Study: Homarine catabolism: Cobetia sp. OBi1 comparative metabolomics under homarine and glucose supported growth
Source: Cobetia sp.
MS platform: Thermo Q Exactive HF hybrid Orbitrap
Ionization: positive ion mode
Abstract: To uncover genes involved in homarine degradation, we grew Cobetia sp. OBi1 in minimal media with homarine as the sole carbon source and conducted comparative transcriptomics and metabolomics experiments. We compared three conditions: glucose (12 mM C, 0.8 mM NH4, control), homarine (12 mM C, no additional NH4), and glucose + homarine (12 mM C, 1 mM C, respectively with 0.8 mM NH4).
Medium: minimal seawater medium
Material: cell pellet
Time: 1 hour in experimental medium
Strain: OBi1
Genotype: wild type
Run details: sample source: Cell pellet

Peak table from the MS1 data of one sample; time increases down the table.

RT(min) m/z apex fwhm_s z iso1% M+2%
18.15 129.102 1.6e4 36 - - -
18.15 249.067 1.5e4 22 - - -
18.17 230.916 2.3e4 130 - - -
18.17 210.109 8.9e3 21 - - -
18.17 315.039 7.6e3 11 - - -
18.19 207.018 6.0e4 240 - - -
18.19 148.116 4.0e4 28 - - -
18.19 180.982 3.4e4 192 - - -
18.19 141.983 2.3e4 117 - - -
18.21 181.015 3.7e4 148 - - -
18.21 181.997 2.8e4 205 - - -
18.21 169.002 1.1e4 165 - - -
18.21 232.912 9.8e3 119 - - -
18.21 137.980 8.0e3 123 - - -
18.22 186.952 7.9e4 148 - - -
18.22 169.095 4.8e4 28 - - -
18.22 194.997 2.9e4 212 - - -
18.24 139.988 5.3e4 219 - - -
18.24 249.961 9.6e3 105 - - -
18.24 156.102 8.8e3 37 - - -
18.26 188.948 3.2e4 147 - - -
18.26 140.986 8.6e3 26 - - -
18.26 370.982 8.1e3 53 - - -
18.26 229.072 8.0e3 5 - - -
18.28 183.993 1.2e4 126 - - -
18.28 373.946 9.4e3 29 - - -
18.28 418.893 8.3e3 42 - - -
18.31 95.044 7.7e3 35 - - -
18.33 230.140 8.9e3 6 - - -
18.33 230.085 8.6e3 53 - - -
18.34 161.092 7.8e4 7 - - -
18.34 84.045 7.1e4 6 - - -
18.34 144.079 7.0e4 8 - - -
18.34 141.074 6.1e4 5 - - -
18.34 156.991 5.7e4 122 - - -
18.34 138.055 4.7e4 5 - - -
18.34 153.090 4.0e4 9 - - -
18.34 291.069 3.4e4 8 - - -
18.34 201.135 3.2e4 7 - - -
18.34 181.011 2.8e4 4 - - -
18.34 124.100 2.5e4 8 - - -
18.34 142.080 2.4e4 8 - - -
18.34 183.965 2.4e4 11 - - -
18.34 244.024 1.9e4 6 - - -
18.34 268.104 1.9e4 8 - - -
18.34 262.888 1.7e4 8 - - -
18.34 198.017 1.3e4 41 - - -
18.34 192.024 1.1e4 8 - - -
18.34 120.066 1.0e4 11 - - -
18.34 144.066 1.0e4 7 - - -
18.34 68.050 9.7e3 9 - - -
18.34 141.066 9.3e3 4 - - -
18.36 286.113 3.0e4 8 - - -
18.36 80.948 2.7e4 8 - - -
18.36 227.010 7.7e3 38 - - -
18.38 158.986 1.9e4 170 - - -
18.38 158.913 9.6e3 12 - - -
18.38 202.997 8.0e3 8 - - -
18.40 259.951 8.1e3 23 - - -
18.43 128.082 8.2e3 104 - - -
18.43 132.077 7.8e3 28 - - -
18.45 151.097 7.8e3 18 - - -
18.57 193.134 7.9e3 19 - - -
18.61 198.008 9.1e3 41 - - -
18.61 478.865 7.9e3 17 - - -
18.61 279.159 7.8e3 85 - - -
18.63 95.050 7.4e4 152 - - -
18.63 96.056 4.5e4 20 - - -
18.63 272.143 3.5e4 103 - - -
18.63 120.056 2.5e4 15 - - -
18.63 107.061 2.1e4 16 - - -
18.63 106.065 1.7e4 7 - - -
18.63 144.081 1.3e4 17 - - -
18.63 120.081 1.2e4 22 - - -
18.63 134.096 1.0e4 67 - - -
18.63 96.064 8.8e3 11 - - -
18.63 148.112 8.6e3 32 - - -
18.65 324.077 7.7e3 18 - - -
18.66 122.060 1.1e4 15 - - -
18.66 220.133 7.7e3 19 - - -
18.70 166.071 8.0e3 111 - - -
18.73 156.138 7.9e3 38 - - -
18.75 130.050 6.8e4 5 - - -
18.75 147.076 4.2e4 6 - - -
18.76 250.892 1.0e4 49 - - -
18.76 126.103 7.8e3 11 - - -
18.76 111.081 7.8e3 30 - - -
18.78 273.254 8.6e3 159 - - -
18.78 140.143 7.8e3 26 - - -
18.80 274.936 1.1e4 121 - - -
18.80 249.961 9.6e3 36 - - -
18.80 140.986 8.2e3 17 - - -
18.82 85.040 1.1e4 62 - - -
18.82 102.075 8.7e3 14 - - -
18.85 158.092 2.0e4 30 - - -
18.85 156.102 7.9e3 8 - - -
18.87 197.101 6.9e4 27 - - -
18.87 250.051 8.6e3 18 - - -
18.88 219.083 3.2e4 28 - - -
18.90 238.115 1.3e4 21 - - -
18.90 145.097 8.5e3 12 - - -
18.90 72.045 8.3e3 46 - - -
18.92 176.116 3.2e4 27 - - -
18.92 248.123 2.7e4 26 - - -
18.92 245.065 9.6e3 15 - - -
18.92 111.081 8.7e3 9 - - -
18.93 229.091 7.3e4 25 - - -
18.93 130.098 3.1e4 33 - - -
18.93 157.170 2.8e4 160 - - -
18.93 269.084 1.3e4 30 - - -
18.93 229.117 1.1e4 30 - - -
18.93 237.081 1.1e4 25 - - -
18.93 75.076 8.6e3 22 - - -
18.93 536.165 8.0e3 9 - - -
18.93 263.105 7.8e3 15 - - -
18.95 184.130 7.0e4 27 - - -
18.95 138.105 5.9e4 22 - - -
18.95 167.104 3.8e4 24 - - -
18.95 79.990 1.1e4 290 - - -
18.95 223.083 9.9e3 28 - - -
18.95 71.050 9.3e3 120 - - -
18.95 167.068 8.5e3 21 - - -
18.97 122.085 4.4e4 25 - - -
18.97 187.131 2.5e4 25 - - -
18.97 227.011 9.2e3 11 - - -
18.97 287.082 7.9e3 17 - - -
18.97 122.111 7.7e3 10 - - -
18.99 247.089 2.3e4 27 - - -
19.00 206.106 7.9e3 17 - - -
19.02 116.144 1.0e4 244 - - -
19.02 123.081 8.8e3 61 - - -
19.04 61.068 8.2e3 17 - - -
19.05 228.232 9.5e3 18 - - -
19.10 169.046 7.7e3 23 - - -
19.14 250.051 7.9e3 9 - - -
19.19 279.159 7.8e3 14 - - -
19.21 252.939 7.8e3 18 - - -
19.22 60.058 8.1e4 33 - - -
19.22 117.114 2.8e4 9 - - -
19.22 61.061 1.1e4 28 - - -
19.22 183.975 9.6e3 38 - - -
19.22 114.559 9.2e3 19 - - -
19.22 139.075 8.1e3 11 - - -
19.28 291.069 3.0e4 11 - - -
19.28 201.135 2.8e4 11 - - -
19.28 262.888 1.7e4 10 - - -
19.28 144.066 1.1e4 12 - - -
19.28 82.945 1.0e4 19 - - -
19.28 166.015 8.5e3 12 - - -
19.28 120.066 7.6e3 14 - - -
19.33 147.076 8.6e4 6 - - -
19.33 161.092 4.6e4 10 - - -
19.33 99.067 9.5e3 19 - - -
19.33 140.107 7.6e3 20 - - -
19.34 204.913 1.0e4 12 - - -
19.34 108.056 8.2e3 204 - - -
19.34 536.165 7.7e3 30 - - -
19.36 413.987 1.6e4 116 - - -
19.36 112.040 7.7e3 9 - - -
19.38 138.055 8.1e4 6 - - -
19.38 141.074 6.6e4 12 - - -
19.38 84.045 5.9e4 10 - - -
19.38 144.078 5.8e4 10 - - -
19.38 202.997 8.5e3 7 - - -
19.38 120.081 8.3e3 15 - - -
19.39 106.065 7.9e3 23 - - -
19.41 167.068 9.6e3 29 - - -
19.41 96.958 8.4e3 67 - - -
19.41 111.081 7.9e3 28 - - -
19.43 229.072 9.0e3 11 - - -
19.45 114.559 9.7e3 54 - - -
19.46 224.100 7.9e3 32 - - -
19.48 179.035 1.2e4 123 - - -
19.48 224.908 8.0e3 19 - - -
19.55 226.904 8.4e3 41 - - -
19.57 158.912 8.4e3 9 - - -
19.64 144.079 1.4e4 7 - - -
19.64 291.068 1.1e4 14 - - -
19.64 76.040 8.8e3 58 - - -
19.71 258.916 7.8e3 25 - - -
19.72 165.030 8.6e3 17 - - -
19.76 147.076 5.3e4 14 - - -
19.76 141.074 2.6e4 23 - - -
19.76 144.079 1.8e4 6 - - -
19.76 155.087 1.0e4 12 - - -
19.76 98.985 9.0e3 68 - - -
19.78 96.056 3.8e4 6 - - -
19.78 138.055 3.7e4 14 - - -
19.78 161.092 2.1e4 13 - - -
19.78 106.065 1.3e4 10 - - -
19.78 242.999 9.8e3 92 - - -
19.78 82.066 8.6e3 8 - - -
19.78 142.080 7.7e3 6 - - -
19.79 97.051 1.0e4 31 - - -
19.79 120.081 8.6e3 33 - - -
19.81 73.085 9.8e3 71 - - -
19.81 60.067 9.3e3 19 - - -
19.81 141.066 8.4e3 15 - - -
19.81 114.055 8.1e3 80 - - -
19.81 99.067 7.7e3 22 - - -
